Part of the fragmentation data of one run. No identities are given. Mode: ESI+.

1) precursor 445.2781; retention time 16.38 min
peak 120.081 261; peak 129.103 323; peak 132.103 469; peak 155.119 480; peak 157.059 292; peak 169.097 247; peak 173.129 586; peak 174.085 331; peak 184.072 295; peak 187.107 999; peak 187.140 278; peak 197.131 415; peak 201.123 671; peak 202.083 270; peak 215.103 511; peak 215.138 328; peak 229.155 923; peak 230.155 356

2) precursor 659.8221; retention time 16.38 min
peak 132.101 999; peak 185.128 185; peak 217.117 216; peak 229.120 216; peak 229.155 312; peak 231.171 524; peak 245.074 239; peak 266.151 224; peak 284.163 251; peak 300.158 212; peak 344.143 336; peak 346.141 181; peak 388.096 201; peak 394.210 185; peak 415.254 714; peak 501.202 174; peak 502.285 247; peak 585.758 247

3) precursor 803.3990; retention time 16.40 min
peak 136.076 182; peak 329.146 238; peak 355.195 258; peak 415.253 999; peak 416.255 238; peak 424.218 304; peak 442.230 221; peak 468.172 179; peak 472.275 738; peak 473.281 210; peak 555.209 426; peak 559.309 372; peak 560.306 267; peak 650.286 201; peak 658.298 219; peak 668.285 746; peak 669.289 340; peak 686.301 454

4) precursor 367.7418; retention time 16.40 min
peak 110.071 168; peak 120.081 142; peak 129.102 121; peak 132.102 207; peak 157.134 687; peak 158.137 73; peak 159.090 68; peak 166.061 249; peak 167.063 65; peak 185.127 171; peak 207.124 171; peak 209.103 129; peak 235.119 999; peak 236.124 127; peak 304.173 69; peak 306.155 301; peak 307.159 84; peak 350.189 69

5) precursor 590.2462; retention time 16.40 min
peak 130.050 199; peak 136.076 136; peak 158.044 864; peak 201.123 316; peak 203.066 447; peak 203.140 233; peak 213.050 111; peak 229.118 123; peak 231.061 999; peak 273.072 908; peak 298.142 141; peak 324.081 151; peak 342.092 172; peak 360.103 116; peak 367.196 117; peak 370.091 123; peak 388.100 462; peak 389.102 137

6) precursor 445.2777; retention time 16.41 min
peak 120.081 122; peak 129.102 155; peak 132.103 257; peak 155.116 155; peak 157.057 131; peak 159.090 120; peak 173.127 170; peak 174.090 117; peak 183.113 117; peak 187.107 669; peak 187.146 118; peak 201.122 217; peak 202.081 184; peak 215.136 139; peak 229.155 999; peak 230.157 213; peak 243.135 190; peak 269.159 137

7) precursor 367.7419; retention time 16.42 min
peak 110.070 118; peak 120.081 91; peak 132.102 175; peak 142.048 59; peak 157.134 669; peak 158.134 59; peak 166.061 137; peak 181.107 126; peak 185.128 175; peak 197.128 69; peak 207.123 135; peak 209.102 137; peak 235.120 999; peak 236.122 132; peak 306.157 305; peak 307.159 74; peak 322.186 63; peak 350.183 72

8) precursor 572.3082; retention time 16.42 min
peak 110.071 43; peak 120.083 45; peak 129.103 46; peak 183.150 42; peak 200.138 119; peak 201.125 29; peak 203.103 48; peak 215.137 62; peak 217.083 46; peak 227.065 59; peak 228.134 92; peak 229.155 999; peak 230.157 135; peak 242.151 35; peak 243.133 34; peak 245.077 237; peak 246.078 36; peak 328.223 57

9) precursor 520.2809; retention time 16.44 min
peak 120.080 528; peak 129.102 290; peak 131.082 348; peak 132.100 202; peak 136.075 194; peak 157.061 839; peak 159.093 188; peak 175.071 896; peak 183.149 199; peak 188.071 999; peak 189.073 241; peak 203.066 952; peak 205.097 568; peak 211.145 246; peak 237.123 304; peak 260.089 385; peak 279.134 245; peak 359.171 259

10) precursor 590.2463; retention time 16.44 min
peak 129.102 124; peak 158.045 735; peak 159.045 137; peak 173.128 129; peak 183.149 178; peak 187.108 172; peak 201.121 305; peak 203.066 322; peak 203.139 131; peak 211.144 198; peak 215.139 159; peak 231.060 846; peak 273.071 999; peak 274.074 146; peak 324.085 146; peak 342.092 171; peak 360.105 209; peak 388.097 506

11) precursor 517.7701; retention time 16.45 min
peak 115.050 318; peak 120.081 493; peak 129.101 254; peak 131.081 194; peak 132.102 240; peak 157.060 728; peak 159.091 170; peak 175.071 570; peak 183.150 222; peak 188.070 999; peak 203.066 740; peak 205.097 734; peak 211.142 188; peak 235.120 182; peak 237.122 287; peak 279.134 210; peak 379.207 165; peak 415.235 183

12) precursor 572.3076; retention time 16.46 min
peak 118.087 67; peak 120.081 102; peak 129.103 125; peak 155.116 83; peak 183.113 67; peak 185.163 72; peak 200.139 326; peak 201.125 85; peak 203.102 108; peak 215.138 80; peak 217.079 63; peak 227.068 125; peak 228.134 120; peak 229.155 999; peak 230.160 224; peak 242.152 87; peak 245.076 227; peak 353.178 65

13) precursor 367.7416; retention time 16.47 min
peak 110.071 124; peak 120.082 280; peak 129.102 91; peak 132.102 294; peak 157.134 815; peak 159.094 147; peak 166.059 276; peak 185.128 170; peak 207.123 108; peak 209.104 151; peak 235.119 999; peak 236.125 116; peak 263.139 108; peak 270.191 85; peak 288.144 104; peak 306.158 321; peak 322.185 87; peak 325.172 87

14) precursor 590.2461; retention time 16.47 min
peak 120.080 329; peak 158.046 605; peak 166.085 350; peak 183.148 343; peak 187.109 318; peak 201.124 410; peak 203.065 232; peak 203.138 199; peak 211.143 486; peak 215.140 226; peak 228.135 193; peak 231.060 815; peak 243.137 212; peak 263.138 287; peak 273.071 999; peak 324.080 214; peak 388.099 580; peak 392.215 220

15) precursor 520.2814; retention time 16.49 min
peak 120.080 890; peak 129.104 291; peak 132.103 311; peak 157.060 982; peak 175.071 999; peak 182.084 294; peak 188.071 414; peak 201.121 380; peak 203.065 835; peak 205.098 393; peak 209.102 397; peak 229.121 441; peak 229.157 352; peak 243.133 335; peak 263.140 705; peak 277.116 383; peak 279.134 359; peak 345.191 390

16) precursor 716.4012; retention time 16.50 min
peak 259.100 317; peak 263.134 321; peak 280.164 544; peak 298.176 819; peak 383.157 505; peak 401.166 447; peak 411.258 372; peak 478.241 392; peak 486.255 415; peak 496.238 999; peak 497.243 419; peak 500.309 936; peak 514.250 752; peak 515.258 333; peak 599.344 376; peak 609.320 408; peak 627.341 533; peak 716.396 345

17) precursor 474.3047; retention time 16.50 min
peak 119.079 187; peak 120.080 292; peak 131.082 415; peak 132.102 381; peak 157.134 999; peak 159.077 693; peak 183.114 212; peak 185.093 224; peak 185.129 502; peak 201.123 725; peak 203.103 315; peak 203.139 258; peak 229.119 260; peak 230.077 189; peak 230.113 192; peak 231.098 189; peak 254.150 424; peak 272.161 255

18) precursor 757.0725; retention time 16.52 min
peak 173.090 158; peak 185.166 639; peak 186.168 207; peak 201.125 145; peak 213.159 999; peak 214.161 286; peak 229.155 203; peak 230.115 162; peak 233.154 166; peak 342.240 199; peak 344.144 137; peak 414.231 145; peak 419.261 153; peak 429.211 170; peak 441.209 137; peak 457.204 137; peak 457.237 261; peak 629.290 145

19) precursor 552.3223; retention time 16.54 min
peak 120.081 243; peak 132.103 324; peak 143.117 633; peak 171.112 999; peak 173.129 359; peak 187.107 215; peak 189.087 315; peak 201.123 456; peak 215.138 403; peak 245.187 353; peak 251.153 215; peak 267.135 462; peak 354.166 361; peak 371.190 280; peak 401.706 267; peak 467.255 526; peak 467.756 383; peak 518.257 215

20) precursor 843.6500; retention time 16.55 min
peak 203.098 464; peak 229.153 839; peak 280.169 482; peak 318.197 482; peak 342.232 464; peak 357.175 999; peak 365.704 482; peak 371.187 607; peak 400.225 553; peak 464.359 517; peak 486.226 517; peak 488.289 446; peak 647.357 517; peak 731.891 446; peak 830.909 571; peak 832.268 553; peak 837.887 482; peak 839.366 535

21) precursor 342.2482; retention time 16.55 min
peak 110.072 135; peak 112.086 119; peak 116.072 201; peak 120.081 251; peak 123.093 116; peak 126.104 107; peak 129.104 122; peak 132.102 88; peak 153.100 88; peak 159.092 122; peak 183.147 173; peak 184.149 94; peak 215.008 85; peak 217.085 126; peak 229.155 999; peak 230.158 94; peak 231.164 104; peak 255.113 122

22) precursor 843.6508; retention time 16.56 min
peak 229.121 586; peak 241.088 586; peak 319.219 586; peak 342.243 586; peak 357.176 999; peak 362.219 651; peak 367.154 825; peak 371.190 912; peak 394.232 586; peak 400.221 847; peak 431.168 890; peak 451.262 695; peak 469.238 608; peak 511.237 717; peak 559.271 717; peak 564.284 651; peak 668.987 651; peak 841.407 760

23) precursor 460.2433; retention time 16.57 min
peak 118.087 999; peak 120.080 464; peak 129.102 651; peak 130.065 819; peak 159.091 584; peak 166.085 303; peak 187.108 434; peak 215.141 584; peak 217.082 595; peak 227.177 363; peak 229.117 655; peak 229.152 307; peak 233.113 849; peak 243.133 299; peak 245.185 498; peak 246.189 393; peak 311.170 400; peak 328.198 355

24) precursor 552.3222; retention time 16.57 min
peak 132.101 330; peak 143.117 495; peak 166.087 376; peak 171.113 553; peak 173.129 492; peak 189.086 843; peak 201.125 504; peak 215.139 321; peak 245.184 419; peak 267.134 999; peak 268.136 345; peak 288.153 318; peak 318.143 486; peak 354.166 724; peak 371.191 914; peak 389.200 315; peak 467.255 379; peak 518.261 312

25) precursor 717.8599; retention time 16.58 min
peak 166.086 308; peak 185.165 434; peak 213.161 311; peak 223.110 330; peak 229.157 193; peak 243.131 222; peak 258.107 809; peak 259.108 200; peak 300.194 231; peak 301.149 384; peak 329.145 999; peak 330.151 225; peak 360.214 216; peak 425.163 197; peak 515.253 209; peak 538.245 200; peak 553.776 260; peak 627.333 247

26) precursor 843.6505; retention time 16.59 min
peak 132.105 593; peak 198.094 421; peak 233.147 390; peak 263.129 437; peak 283.149 390; peak 357.179 999; peak 360.186 468; peak 371.182 562; peak 457.242 562; peak 488.267 515; peak 718.331 406; peak 719.391 406; peak 814.889 421; peak 819.054 390; peak 826.199 468; peak 829.334 406; peak 833.972 390; peak 840.473 390

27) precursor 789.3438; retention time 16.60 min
peak 136.077 158; peak 229.151 158; peak 253.120 287; peak 295.112 290; peak 303.111 343; peak 349.145 226; peak 352.130 226; peak 387.166 167; peak 388.162 176; peak 406.172 694; peak 407.173 211; peak 461.214 999; peak 462.214 193; peak 466.174 176; peak 492.190 214; peak 520.193 243; peak 537.214 466; peak 655.277 161

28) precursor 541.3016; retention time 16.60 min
peak 118.085 195; peak 120.080 254; peak 136.076 356; peak 169.097 449; peak 186.087 189; peak 187.106 263; peak 201.126 269; peak 229.154 315; peak 233.112 247; peak 249.124 260; peak 267.135 337; peak 286.176 999; peak 287.181 226; peak 295.165 189; peak 299.172 371; peak 300.158 195; peak 357.177 213; peak 378.166 229

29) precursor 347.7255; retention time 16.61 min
peak 110.071 678; peak 132.102 607; peak 157.133 95; peak 176.110 135; peak 178.134 115; peak 187.144 256; peak 197.129 61; peak 203.141 102; peak 206.126 68; peak 214.153 104; peak 215.136 63; peak 223.155 660; peak 224.158 117; peak 242.150 121; peak 251.151 999; peak 252.152 147; peak 344.170 187; peak 345.174 69

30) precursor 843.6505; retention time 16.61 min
peak 150.055 560; peak 225.124 609; peak 244.131 609; peak 269.132 609; peak 311.133 633; peak 311.179 609; peak 357.187 584; peak 362.245 609; peak 371.186 999; peak 373.248 609; peak 469.243 584; peak 482.204 609; peak 484.306 682; peak 554.272 828; peak 683.271 609; peak 694.930 633; peak 801.562 682; peak 839.096 633

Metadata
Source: Homo sapiens
Instrument: maXis
Method: maXis instrument, HPLC
Material: sputum
Clinical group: cystic fibrosis
Dataset: CF sputum HPLC CF v non-CF maxis
